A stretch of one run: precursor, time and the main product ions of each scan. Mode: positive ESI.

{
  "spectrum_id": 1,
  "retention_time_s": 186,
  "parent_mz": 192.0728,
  "mz": [118.0683, 128.0526, 129.0527, 132.0474, 146.0630, 147.0662],
  "intensity": [57, 528, 46, 199, 999, 62]
}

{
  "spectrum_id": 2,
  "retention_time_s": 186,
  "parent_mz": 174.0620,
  "mz": [91.0588, 104.0534, 117.0604, 118.0684, 128.0524, 129.0507, 132.0474, 146.0633],
  "intensity": [75, 107, 44, 79, 999, 142, 389, 796]
}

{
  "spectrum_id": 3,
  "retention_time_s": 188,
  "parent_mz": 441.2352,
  "mz": [120.0839, 132.0836, 144.0840, 162.0939, 171.0837, 198.0937, 202.0879, 212.1294, 228.1037, 230.1197, 246.1138, 264.1248, 265.1281, 279.1720, 311.1758, 357.1822, 358.1859, 359.1960, 387.1920, 405.2027, 406.2058, 423.2143],
  "intensity": [720, 111, 85, 102, 104, 384, 169, 111, 177, 270, 273, 912, 160, 161, 145, 999, 206, 95, 203, 501, 123, 97]
}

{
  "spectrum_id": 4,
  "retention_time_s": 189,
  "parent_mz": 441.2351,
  "mz": [120.0838, 162.0924, 164.1099, 171.0832, 198.0935, 199.0973, 202.0890, 210.1142, 212.1304, 228.1052, 230.1196, 246.1146, 264.1246, 265.1299, 279.1717, 311.1765, 357.1825, 358.1861, 359.1945, 387.1917, 405.2025, 406.2052],
  "intensity": [351, 53, 54, 111, 397, 68, 53, 99, 65, 90, 86, 174, 457, 76, 88, 161, 999, 228, 56, 128, 223, 60]
}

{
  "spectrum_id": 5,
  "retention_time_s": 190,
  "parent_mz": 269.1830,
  "mz": [93.0724, 105.0749, 107.0888, 110.0739, 116.0743, 119.0916, 120.0839, 121.1044, 130.0685, 133.1044, 137.0628, 138.0665, 144.0851, 147.1201, 159.0952, 173.1347, 175.0762, 175.1139, 179.0726, 179.1123, 225.0925, 267.1161],
  "intensity": [62, 107, 94, 142, 62, 111, 246, 81, 105, 106, 999, 73, 181, 102, 95, 69, 83, 66, 61, 96, 118, 68]
}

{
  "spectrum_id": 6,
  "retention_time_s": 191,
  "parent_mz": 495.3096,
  "mz": [84.0849, 100.0794, 112.1154, 129.1418, 155.1209, 213.0936, 225.0931, 229.2048, 253.0874, 271.0984, 324.1610, 350.1764, 368.1875, 421.2131, 422.2169, 438.2393, 452.2552, 453.2580, 466.2708, 467.2742, 478.2712, 479.2741],
  "intensity": [60, 122, 227, 139, 327, 70, 242, 90, 106, 90, 74, 172, 60, 359, 103, 57, 299, 102, 999, 353, 434, 143]
}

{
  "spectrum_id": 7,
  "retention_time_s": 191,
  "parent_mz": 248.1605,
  "mz": [84.0847, 91.0577, 103.0575, 104.0653, 107.0525, 112.1152, 113.0743, 119.0524, 120.0600, 129.1425, 131.0522, 155.1207, 179.0875, 182.0749, 197.0986, 207.0824, 210.0699, 211.0754, 225.0933, 226.0961, 229.2041],
  "intensity": [125, 91, 50, 64, 128, 231, 106, 65, 86, 50, 96, 572, 59, 74, 51, 58, 150, 48, 999, 145, 42]
}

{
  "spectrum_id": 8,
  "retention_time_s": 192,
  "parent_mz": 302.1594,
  "mz": [114.0576, 116.0734, 120.0843, 130.0678, 132.0835, 142.0688, 144.0834, 159.0948, 160.0959, 170.0622, 231.1231, 285.1245],
  "intensity": [82, 75, 54, 136, 363, 75, 87, 999, 88, 179, 88, 43]
}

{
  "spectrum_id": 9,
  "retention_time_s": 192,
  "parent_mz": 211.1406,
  "mz": [67.0586, 79.0588, 81.0748, 85.0692, 91.0574, 93.0734, 95.0523, 105.0733, 107.0891, 109.0683, 109.1045, 119.0904, 131.0890, 133.1044, 134.1069, 137.0639, 147.1197, 149.0995, 151.0779, 151.1145, 155.0723, 167.0728],
  "intensity": [78, 171, 248, 76, 328, 167, 233, 732, 138, 572, 216, 189, 135, 999, 113, 160, 236, 83, 72, 412, 135, 73]
}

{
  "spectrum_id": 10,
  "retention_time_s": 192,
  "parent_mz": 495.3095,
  "mz": [84.0847, 100.0792, 112.1154, 129.1419, 155.1209, 171.1521, 213.0933, 225.0935, 229.2045, 253.0879, 271.0982, 324.1608, 350.1763, 368.1876, 421.2133, 422.2162, 452.2553, 453.2588, 466.2710, 467.2743, 478.2706, 479.2743],
  "intensity": [74, 145, 249, 156, 367, 62, 79, 271, 96, 124, 104, 85, 182, 67, 407, 126, 302, 104, 999, 349, 473, 157]
}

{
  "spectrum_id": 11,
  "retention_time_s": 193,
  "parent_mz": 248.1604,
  "mz": [84.0850, 91.0581, 103.0575, 104.0650, 107.0524, 112.1154, 113.0740, 119.0524, 120.0598, 129.1416, 131.0525, 155.1208, 156.1236, 179.0874, 182.0751, 197.0986, 207.0828, 210.0699, 211.0762, 225.0932, 226.0962],
  "intensity": [149, 104, 65, 56, 117, 248, 124, 80, 96, 48, 113, 615, 47, 70, 84, 50, 55, 158, 54, 999, 141]
}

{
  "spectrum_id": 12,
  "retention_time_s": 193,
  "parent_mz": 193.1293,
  "mz": [91.0586, 105.0736, 118.0689, 128.0526, 129.0540, 131.0887, 132.0476, 133.1043, 146.0629, 147.0658],
  "intensity": [169, 275, 55, 574, 85, 81, 187, 299, 999, 115]
}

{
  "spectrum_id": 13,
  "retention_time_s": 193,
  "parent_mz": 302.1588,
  "mz": [114.0590, 116.0742, 120.0842, 121.0873, 125.0737, 130.0676, 132.0838, 142.0681, 144.0838, 159.0945, 160.0971, 170.0625, 171.0793, 285.1240],
  "intensity": [73, 56, 255, 90, 49, 139, 371, 85, 88, 999, 111, 188, 46, 71]
}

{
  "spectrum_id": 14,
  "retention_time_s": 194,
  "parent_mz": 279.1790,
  "mz": [69.0743, 86.0999, 87.1038, 107.0534, 110.0742, 120.0835, 121.0858, 131.0523, 166.0896, 167.1092, 191.0726],
  "intensity": [86, 999, 70, 64, 47, 607, 58, 59, 125, 43, 76]
}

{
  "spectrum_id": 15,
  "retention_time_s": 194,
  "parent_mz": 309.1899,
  "mz": [72.0858, 110.0752, 114.0948, 131.1214, 137.0627, 138.0637, 146.0630, 163.1271, 179.0744, 219.1125, 247.1084, 250.1461, 265.1212, 267.1703, 293.1137],
  "intensity": [55, 80, 473, 196, 999, 81, 41, 63, 44, 40, 62, 102, 99, 56, 100]
}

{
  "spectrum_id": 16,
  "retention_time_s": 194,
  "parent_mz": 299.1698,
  "mz": [84.0478, 84.0847, 86.0995, 103.0578, 110.0745, 116.0730, 120.0836, 121.0877, 130.0694, 132.0844, 158.0955, 159.0936, 170.0616, 175.1198, 186.0935, 231.1152],
  "intensity": [47, 82, 57, 160, 72, 96, 999, 99, 62, 104, 67, 242, 77, 112, 71, 130]
}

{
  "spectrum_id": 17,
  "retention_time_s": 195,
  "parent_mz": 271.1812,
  "mz": [84.0847, 107.0526, 108.0560, 112.1153, 113.0740, 121.0672, 129.1422, 132.0605, 133.0678, 134.0748, 135.0468, 148.0549, 150.0703, 151.0761, 155.1205, 163.0782, 165.0939, 191.0724, 197.1311, 206.1204, 212.1789, 229.2040],
  "intensity": [133, 999, 85, 422, 134, 70, 85, 41, 52, 46, 163, 85, 623, 87, 606, 238, 234, 466, 50, 134, 48, 56]
}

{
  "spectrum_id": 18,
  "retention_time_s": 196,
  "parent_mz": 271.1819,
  "mz": [84.0846, 107.0523, 108.0558, 112.1154, 113.0744, 121.0676, 129.1412, 133.0679, 134.0748, 135.0471, 148.0549, 150.0706, 151.0757, 155.1208, 163.0780, 165.0934, 191.0723, 206.1192, 229.2038],
  "intensity": [158, 999, 81, 383, 117, 64, 69, 54, 47, 172, 86, 474, 78, 539, 201, 182, 383, 93, 46]
}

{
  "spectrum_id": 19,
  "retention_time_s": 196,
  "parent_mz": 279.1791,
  "mz": [69.0750, 86.1009, 103.0568, 107.0524, 110.0740, 114.1048, 120.0835, 130.0676, 131.0513, 131.1311, 146.0642, 147.0481, 159.0939, 163.0782, 166.0889, 167.0814, 188.0709, 191.0718, 193.0472, 225.0942, 253.0916, 260.1332],
  "intensity": [57, 999, 96, 246, 70, 129, 494, 83, 119, 128, 61, 153, 58, 80, 110, 61, 65, 217, 65, 181, 79, 70]
}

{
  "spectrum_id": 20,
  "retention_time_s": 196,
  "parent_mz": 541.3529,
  "mz": [112.1152, 129.1415, 151.0776, 155.1205, 191.0730, 192.0763, 206.1204, 247.1451, 248.1295, 277.1921, 295.1687, 303.1704, 319.2039, 351.2779, 360.2292, 362.2443, 377.2561, 378.2593, 393.2870, 524.3104],
  "intensity": [122, 187, 104, 73, 999, 112, 61, 53, 189, 64, 51, 82, 97, 47, 78, 93, 464, 129, 65, 62]
}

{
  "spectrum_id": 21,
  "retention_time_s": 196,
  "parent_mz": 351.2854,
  "mz": [84.0841, 86.0992, 107.0528, 110.0743, 112.1144, 120.0839, 121.0670, 129.1071, 129.1416, 130.0890, 136.0778, 143.1194, 147.0469, 155.1195, 156.0784, 175.0411, 191.0719, 206.1169, 207.0665, 208.0711, 213.1008, 223.0316],
  "intensity": [114, 192, 139, 307, 209, 219, 150, 111, 132, 162, 267, 130, 186, 129, 183, 375, 199, 159, 999, 113, 135, 117]
}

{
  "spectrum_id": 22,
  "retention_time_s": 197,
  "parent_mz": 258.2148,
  "mz": [81.0747, 95.0892, 222.1870, 223.1907, 240.1978, 241.2010],
  "intensity": [43, 43, 379, 42, 999, 135]
}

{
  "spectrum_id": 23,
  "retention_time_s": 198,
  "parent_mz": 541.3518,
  "mz": [86.0999, 129.1422, 191.0732, 200.0945, 211.1457, 223.0293, 224.0328, 241.0405, 242.0429, 253.1562, 265.1565, 266.1583, 279.1362, 279.1722, 293.1520, 295.1671, 296.1710, 313.1766, 323.1604, 377.2559, 458.2309, 459.2336],
  "intensity": [200, 134, 516, 165, 200, 220, 108, 245, 201, 172, 999, 131, 165, 194, 304, 927, 120, 250, 149, 280, 397, 108]
}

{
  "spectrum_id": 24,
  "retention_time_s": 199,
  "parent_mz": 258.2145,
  "mz": [81.0744, 84.0855, 110.0743, 120.0816, 222.1871, 240.1988, 241.1993, 256.1921],
  "intensity": [72, 46, 60, 46, 301, 999, 138, 58]
}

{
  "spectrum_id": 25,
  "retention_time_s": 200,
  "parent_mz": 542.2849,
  "mz": [86.1001, 110.0746, 120.0830, 129.1425, 136.0794, 187.1468, 191.0731, 200.0947, 211.1467, 218.1020, 248.1300, 265.1573, 279.1372, 279.1733, 293.1516, 295.1664, 296.1701, 313.1788, 323.1600, 377.2558, 458.2316, 464.2534],
  "intensity": [389, 228, 188, 167, 363, 274, 656, 262, 309, 277, 213, 999, 232, 418, 319, 915, 194, 398, 230, 328, 390, 300]
}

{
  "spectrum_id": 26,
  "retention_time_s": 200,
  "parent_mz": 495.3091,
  "mz": [100.0787, 112.1151, 129.1423, 155.1210, 169.1352, 225.0938, 229.1575, 229.2039, 251.0729, 253.0862, 265.0882, 266.0895, 271.0975, 350.1745, 421.2129, 452.2555, 453.2568, 466.2713, 467.2745, 478.2711, 479.2738, 493.2813],
  "intensity": [181, 344, 252, 589, 133, 295, 122, 247, 212, 149, 713, 136, 120, 136, 468, 256, 136, 886, 365, 478, 149, 999]
}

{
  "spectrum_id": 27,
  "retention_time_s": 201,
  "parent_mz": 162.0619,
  "mz": [89.0415, 116.0529, 117.0552, 120.0474, 134.0612, 144.0470, 145.0522, 162.0583],
  "intensity": [119, 411, 19, 66, 18, 191, 22, 999]
}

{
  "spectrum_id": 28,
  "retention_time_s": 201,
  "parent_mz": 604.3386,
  "mz": [150.0942, 162.0943, 180.1046, 198.1145, 206.1202, 207.1224, 216.1259, 234.1360, 275.1774, 277.1930, 366.2194, 384.2291, 425.2444, 442.2717, 520.2817, 521.2845, 532.2827, 533.2861, 550.2922, 551.2955, 568.3020, 586.3140],
  "intensity": [345, 162, 345, 118, 788, 119, 130, 108, 438, 141, 176, 247, 178, 176, 999, 395, 250, 102, 779, 312, 221, 272]
}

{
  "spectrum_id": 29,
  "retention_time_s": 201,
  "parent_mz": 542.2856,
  "mz": [86.1004, 166.0884, 184.0635, 187.1470, 200.0943, 218.1046, 221.1309, 236.1150, 251.1414, 261.1254, 265.1562, 269.1518, 279.1365, 279.1726, 293.1520, 295.1671, 313.1782, 323.1626, 331.1879, 444.2136, 458.2303, 488.2414],
  "intensity": [315, 216, 315, 617, 385, 612, 224, 306, 348, 270, 890, 342, 489, 783, 348, 999, 873, 253, 509, 206, 630, 291]
}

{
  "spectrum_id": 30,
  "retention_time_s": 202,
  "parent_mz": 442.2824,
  "mz": [72.0855, 107.0526, 149.0626, 205.1360, 206.1201, 207.1233, 220.1356, 223.1465, 276.2091, 277.1936, 294.2194, 425.2449],
  "intensity": [51, 121, 45, 181, 999, 149, 75, 48, 127, 171, 117, 94]
}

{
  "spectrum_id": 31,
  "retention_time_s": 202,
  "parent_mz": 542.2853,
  "mz": [86.1002, 166.0889, 169.1363, 184.0628, 187.1469, 200.0942, 218.1046, 221.1306, 236.1155, 251.1410, 261.1250, 265.1566, 269.1521, 279.1363, 279.1721, 293.1513, 295.1671, 313.1776, 323.1616, 331.1874, 458.2290, 488.2388],
  "intensity": [302, 210, 221, 284, 591, 431, 653, 220, 294, 355, 244, 999, 312, 409, 838, 423, 935, 809, 221, 488, 595, 227]
}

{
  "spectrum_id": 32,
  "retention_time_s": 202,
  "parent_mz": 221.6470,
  "mz": [107.0523, 108.0558, 121.0685, 144.0477, 162.0577, 206.1201],
  "intensity": [999, 71, 46, 43, 264, 256]
}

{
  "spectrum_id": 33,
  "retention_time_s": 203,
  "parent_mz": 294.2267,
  "mz": [107.0526, 110.0752, 137.0616, 149.0615, 163.0885, 181.1007, 206.1204, 207.1242, 277.1947],
  "intensity": [353, 42, 61, 71, 61, 79, 999, 105, 52]
}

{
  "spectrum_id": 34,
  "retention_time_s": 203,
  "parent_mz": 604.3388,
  "mz": [150.0941, 180.1041, 206.1193, 229.1571, 275.1769, 279.1350, 293.1532, 295.1658, 313.1755, 323.1623, 331.1882, 341.1717, 359.1829, 436.2469, 442.2704, 454.2693, 455.2724, 520.2804, 521.2904, 550.2922, 551.2994, 586.3130],
  "intensity": [326, 321, 999, 289, 463, 188, 206, 307, 403, 299, 260, 283, 256, 183, 308, 499, 193, 995, 441, 850, 372, 263]
}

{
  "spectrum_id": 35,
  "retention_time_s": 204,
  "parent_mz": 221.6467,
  "mz": [107.0524, 108.0558, 116.0521, 134.0633, 144.0474, 148.0421, 162.0576, 163.0610, 206.1199],
  "intensity": [759, 54, 75, 112, 191, 73, 999, 98, 192]
}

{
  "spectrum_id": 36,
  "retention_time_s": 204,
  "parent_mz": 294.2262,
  "mz": [72.0848, 84.0844, 100.0780, 107.0517, 108.0573, 110.0738, 120.0856, 134.0990, 137.0615, 146.1000, 149.0645, 163.0888, 181.0995, 205.0177, 206.1196, 207.1208, 235.0669, 277.1908, 278.0603],
  "intensity": [81, 78, 57, 443, 42, 46, 124, 70, 50, 43, 77, 187, 267, 72, 999, 122, 43, 102, 55]
}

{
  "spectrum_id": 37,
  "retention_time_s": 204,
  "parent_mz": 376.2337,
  "mz": [70.0702, 84.0489, 84.0858, 86.1003, 87.1041, 110.0739, 116.0733, 119.0536, 120.0839, 121.0861, 129.1068, 130.0889, 132.1042, 136.0789, 147.1159, 187.1121, 197.1308, 215.1396, 233.1673, 243.1367, 261.1650, 263.1389],
  "intensity": [57, 62, 68, 590, 55, 71, 535, 56, 999, 119, 55, 75, 98, 287, 70, 86, 93, 86, 288, 87, 57, 153]
}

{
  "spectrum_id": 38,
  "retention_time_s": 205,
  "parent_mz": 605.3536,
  "mz": [86.1002, 116.0742, 187.1458, 215.1409, 218.1048, 229.1572, 236.1149, 265.1570, 269.1517, 279.1360, 293.1515, 295.1670, 297.1471, 313.1778, 323.1623, 331.1884, 341.1717, 359.1830, 406.2354, 436.2455, 454.2575, 472.2651],
  "intensity": [201, 324, 214, 197, 325, 619, 336, 388, 247, 481, 497, 733, 328, 999, 713, 709, 729, 461, 384, 407, 230, 206]
}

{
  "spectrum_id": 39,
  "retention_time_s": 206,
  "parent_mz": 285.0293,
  "mz": [92.0533, 108.0477, 109.0518, 110.0630, 130.0194, 156.0145, 157.0180],
  "intensity": [721, 999, 49, 83, 98, 982, 56]
}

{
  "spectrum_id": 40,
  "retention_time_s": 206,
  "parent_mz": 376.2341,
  "mz": [70.0713, 84.0850, 86.1008, 91.0586, 110.0745, 116.0735, 117.0779, 119.0526, 120.0840, 121.0879, 129.1057, 130.0882, 136.0781, 137.0812, 147.1163, 156.0807, 187.1110, 187.1471, 215.1038, 233.1682, 263.1407],
  "intensity": [66, 51, 459, 76, 57, 455, 68, 63, 999, 95, 41, 51, 277, 46, 79, 70, 91, 88, 43, 280, 129]
}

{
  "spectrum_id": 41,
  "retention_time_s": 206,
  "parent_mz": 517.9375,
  "mz": [86.1001, 110.0747, 130.0681, 134.0641, 136.0778, 137.0624, 159.0944, 160.0993, 195.0784, 201.1255, 204.1035, 206.1187, 221.0930, 257.1167, 267.1023, 285.1148, 289.1397, 294.2222, 342.1667, 374.1943, 392.2033, 440.2578],
  "intensity": [318, 185, 318, 190, 199, 157, 999, 191, 216, 170, 355, 334, 219, 188, 161, 206, 597, 203, 257, 215, 230, 217]
}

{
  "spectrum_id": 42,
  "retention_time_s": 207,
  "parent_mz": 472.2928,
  "mz": [72.0852, 107.0525, 137.0628, 179.0733, 205.1360, 206.1201, 207.1233, 220.1350, 223.1465, 235.1463, 236.1303, 237.1337, 250.1457, 253.1570, 276.2093, 277.1935, 294.2196, 306.2195, 307.2044, 324.2297, 455.2558, 456.2588],
  "intensity": [87, 89, 230, 46, 161, 999, 140, 68, 48, 172, 936, 152, 76, 41, 131, 175, 130, 138, 169, 111, 176, 62]
}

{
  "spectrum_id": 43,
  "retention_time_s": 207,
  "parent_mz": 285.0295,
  "mz": [92.0533, 93.0565, 108.0479, 109.0513, 110.0633, 120.0589, 130.0194, 156.0144, 157.0168],
  "intensity": [658, 41, 999, 50, 83, 40, 105, 931, 44]
}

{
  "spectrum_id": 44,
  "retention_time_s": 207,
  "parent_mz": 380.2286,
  "mz": [86.1004, 101.0745, 120.0844, 142.1254, 143.1230, 187.1471, 188.1499],
  "intensity": [190, 79, 68, 161, 69, 999, 95]
}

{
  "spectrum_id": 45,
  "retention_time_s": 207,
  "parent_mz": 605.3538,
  "mz": [116.0735, 147.0795, 187.1469, 215.1416, 218.1046, 229.1562, 236.1151, 244.1314, 265.1572, 279.1366, 293.1512, 295.1673, 297.1483, 313.1785, 323.1610, 331.1879, 341.1724, 349.1976, 359.1829, 377.1973, 406.2365, 436.2464],
  "intensity": [234, 175, 534, 323, 189, 351, 324, 999, 242, 330, 365, 481, 169, 527, 449, 404, 435, 175, 300, 187, 205, 269]
}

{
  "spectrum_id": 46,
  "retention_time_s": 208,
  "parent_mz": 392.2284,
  "mz": [86.0641, 86.1010, 88.0794, 98.1002, 99.1020, 113.0735, 120.0845, 121.0873, 130.0650, 130.0884, 132.0851, 136.0764, 142.1273, 155.1204, 166.0891, 171.1523, 181.1342, 199.1463, 200.1511, 319.1744, 320.1832],
  "intensity": [67, 184, 136, 734, 71, 64, 201, 52, 40, 45, 79, 53, 70, 201, 71, 446, 64, 999, 88, 235, 59]
}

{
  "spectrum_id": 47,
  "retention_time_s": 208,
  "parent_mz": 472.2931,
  "mz": [72.0853, 107.0523, 137.0627, 179.0732, 205.1358, 206.1201, 207.1230, 220.1350, 223.1464, 235.1462, 236.1302, 237.1336, 250.1453, 253.1566, 276.2086, 277.1935, 294.2191, 306.2192, 307.2040, 324.2291, 455.2552, 456.2594],
  "intensity": [87, 100, 231, 51, 158, 999, 139, 63, 47, 165, 902, 145, 73, 47, 117, 169, 118, 120, 146, 98, 155, 47]
}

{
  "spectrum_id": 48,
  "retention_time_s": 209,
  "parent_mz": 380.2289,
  "mz": [86.1003, 101.0743, 120.0838, 136.0781, 142.1256, 143.1222, 187.1468, 188.1505, 289.2037],
  "intensity": [223, 84, 96, 43, 147, 79, 999, 101, 50]
}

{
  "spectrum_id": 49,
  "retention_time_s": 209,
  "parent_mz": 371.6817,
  "mz": [70.0694, 84.0478, 84.0845, 86.1002, 110.0741, 111.0547, 120.0840, 121.0459, 130.0891, 142.0337, 153.0689, 154.0679, 170.0917, 171.0265, 175.1227, 181.0640, 181.1005, 217.1358, 218.1368, 233.1674, 245.1309, 355.2246],
  "intensity": [264, 99, 146, 398, 999, 117, 707, 133, 139, 151, 393, 94, 106, 157, 130, 237, 112, 858, 88, 96, 468, 106]
}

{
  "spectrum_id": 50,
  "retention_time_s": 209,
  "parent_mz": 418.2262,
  "mz": [86.1001, 110.0743, 120.0850, 129.1055, 130.0683, 130.0904, 132.0836, 132.1040, 133.0857, 136.0778, 143.1205, 159.0943, 160.0968, 170.0621, 177.1047, 179.0849, 180.0683, 187.1470, 221.0929, 257.1127, 289.1419, 342.1656],
  "intensity": [125, 109, 102, 91, 369, 120, 393, 180, 81, 158, 89, 999, 150, 561, 99, 98, 92, 136, 233, 113, 203, 87]
}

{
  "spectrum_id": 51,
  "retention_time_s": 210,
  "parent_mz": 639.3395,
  "mz": [116.0737, 120.0840, 253.1565, 263.1408, 264.1442, 265.1559, 266.1595, 279.1365, 281.1516, 293.1518, 295.1667, 296.1691, 313.1779, 323.1612, 324.1636, 331.1879, 341.1720, 440.2179, 441.2202, 470.2285, 555.2838, 621.3128],
  "intensity": [451, 332, 127, 999, 163, 551, 106, 239, 119, 533, 949, 173, 384, 639, 108, 177, 156, 347, 105, 220, 161, 133]
}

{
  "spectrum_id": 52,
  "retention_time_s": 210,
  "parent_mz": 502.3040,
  "mz": [72.0853, 137.0625, 235.1459, 236.1300, 237.1329, 250.1451, 253.1566, 306.2187, 307.2038, 324.2290, 485.2651, 486.2693],
  "intensity": [41, 169, 175, 999, 159, 71, 71, 171, 202, 152, 109, 43]
}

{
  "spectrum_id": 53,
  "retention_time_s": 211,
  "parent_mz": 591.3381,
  "mz": [86.1002, 116.0735, 173.1313, 201.1255, 204.0887, 222.0993, 229.1569, 251.1410, 279.1361, 281.1513, 299.1618, 300.1656, 309.1464, 317.1725, 318.1755, 327.1568, 335.1831, 345.1664, 392.2196, 422.2289, 440.2406, 458.2491],
  "intensity": [141, 195, 123, 131, 312, 130, 436, 409, 513, 590, 999, 160, 601, 695, 135, 800, 121, 409, 310, 345, 225, 123]
}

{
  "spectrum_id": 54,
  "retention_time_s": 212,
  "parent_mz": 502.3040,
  "mz": [72.0853, 137.0625, 235.1463, 236.1304, 237.1333, 250.1457, 253.1562, 306.2195, 307.2037, 324.2300, 485.2653],
  "intensity": [49, 186, 166, 999, 150, 72, 54, 134, 176, 125, 84]
}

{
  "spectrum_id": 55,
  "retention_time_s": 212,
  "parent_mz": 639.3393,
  "mz": [116.0739, 120.0843, 200.0930, 263.1411, 264.1445, 265.1561, 279.1357, 293.1514, 295.1670, 296.1705, 313.1769, 323.1616, 324.1652, 331.1889, 341.1726, 359.1826, 440.2194, 441.2220, 470.2288, 555.2814, 585.2913, 621.3136],
  "intensity": [357, 263, 96, 999, 178, 510, 214, 463, 805, 163, 398, 602, 121, 196, 181, 105, 337, 103, 225, 159, 118, 156]
}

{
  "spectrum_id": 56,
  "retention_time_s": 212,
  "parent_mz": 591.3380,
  "mz": [86.1003, 116.0743, 201.1256, 204.0899, 222.0986, 229.1569, 251.1401, 279.1357, 281.1511, 282.1552, 299.1618, 300.1644, 309.1468, 317.1725, 318.1748, 327.1568, 335.1825, 345.1664, 392.2192, 422.2293, 440.2398, 458.2509],
  "intensity": [141, 315, 220, 301, 180, 469, 496, 569, 874, 174, 999, 199, 691, 765, 143, 795, 131, 464, 421, 417, 233, 168]
}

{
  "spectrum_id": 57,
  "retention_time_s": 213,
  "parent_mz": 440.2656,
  "mz": [72.0853, 107.0528, 147.0472, 148.0509, 149.0628, 201.0576, 203.1199, 204.1043, 205.1362, 206.1202, 207.1231, 220.1358, 223.1470, 256.0621, 274.1923, 276.2093, 277.1933, 294.2199, 295.2209, 323.0929, 422.1616, 425.2458],
  "intensity": [82, 105, 728, 63, 57, 127, 100, 284, 100, 999, 113, 78, 61, 50, 63, 71, 262, 253, 53, 156, 58, 98]
}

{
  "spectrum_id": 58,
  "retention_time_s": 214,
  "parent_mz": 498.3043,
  "mz": [86.0995, 110.0748, 137.0628, 156.0804, 179.0727, 197.1300, 206.1202, 217.0840, 223.1565, 225.0789, 236.1297, 245.0792, 250.1456, 251.1514, 306.2190, 307.2030, 324.2281, 343.2348, 408.1451, 485.2662, 495.2937, 496.2493],
  "intensity": [53, 192, 234, 66, 75, 86, 84, 84, 141, 62, 999, 67, 185, 53, 59, 109, 73, 67, 64, 414, 102, 153]
}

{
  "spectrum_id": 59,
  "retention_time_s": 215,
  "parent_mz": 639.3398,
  "mz": [116.0740, 120.0841, 218.1051, 236.1155, 251.1415, 263.1414, 264.1446, 265.1566, 269.1520, 279.1364, 293.1521, 295.1673, 297.1467, 313.1779, 323.1623, 331.1884, 341.1729, 359.1832, 440.2194, 470.2300, 555.2828, 585.2932],
  "intensity": [328, 229, 267, 230, 199, 999, 179, 374, 156, 338, 325, 673, 172, 635, 509, 495, 344, 231, 237, 257, 149, 164]
}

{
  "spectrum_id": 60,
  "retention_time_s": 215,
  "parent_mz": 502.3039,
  "mz": [86.1007, 110.0746, 137.0629, 179.0733, 229.1579, 236.1303, 237.1346, 250.1459, 307.2043, 324.2297, 485.2667, 486.2688],
  "intensity": [47, 41, 241, 73, 67, 999, 168, 176, 79, 70, 469, 151]
}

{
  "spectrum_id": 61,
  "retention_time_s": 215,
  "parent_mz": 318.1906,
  "mz": [120.0839, 130.0682, 132.0839, 142.0682, 144.0838, 158.1203, 159.0946, 160.0978, 170.0629, 301.1563],
  "intensity": [40, 145, 326, 93, 323, 40, 999, 67, 137, 77]
}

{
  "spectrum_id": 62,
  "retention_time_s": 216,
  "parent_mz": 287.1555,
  "mz": [92.0532, 108.0493, 110.0744, 156.0152, 215.1281, 216.1325, 239.1579],
  "intensity": [53, 66, 48, 91, 999, 68, 42]
}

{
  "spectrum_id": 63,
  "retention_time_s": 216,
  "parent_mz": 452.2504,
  "mz": [86.1000, 100.0794, 120.0840, 146.0844, 147.0880, 156.0689, 213.1621, 241.1575, 259.1676],
  "intensity": [110, 326, 45, 999, 74, 90, 66, 44, 219]
}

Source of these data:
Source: Mus musculus
Acquired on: impact
Study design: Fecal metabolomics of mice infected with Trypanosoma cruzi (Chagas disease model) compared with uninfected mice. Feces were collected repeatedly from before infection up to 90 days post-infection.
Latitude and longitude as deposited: 32.84 N, 117.26 W
Infection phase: post
Time: day 10 post-infection
Health: Chagas disease (infected)
Treatment: Trypanosoma cruzi infection (CL+Luc)
Extract: 50% methanol
Method: LC-MS C18 positive ESI, maXis Impact
Material: feces
Tags: Chagas, fecal, Trypanosoma cruzi
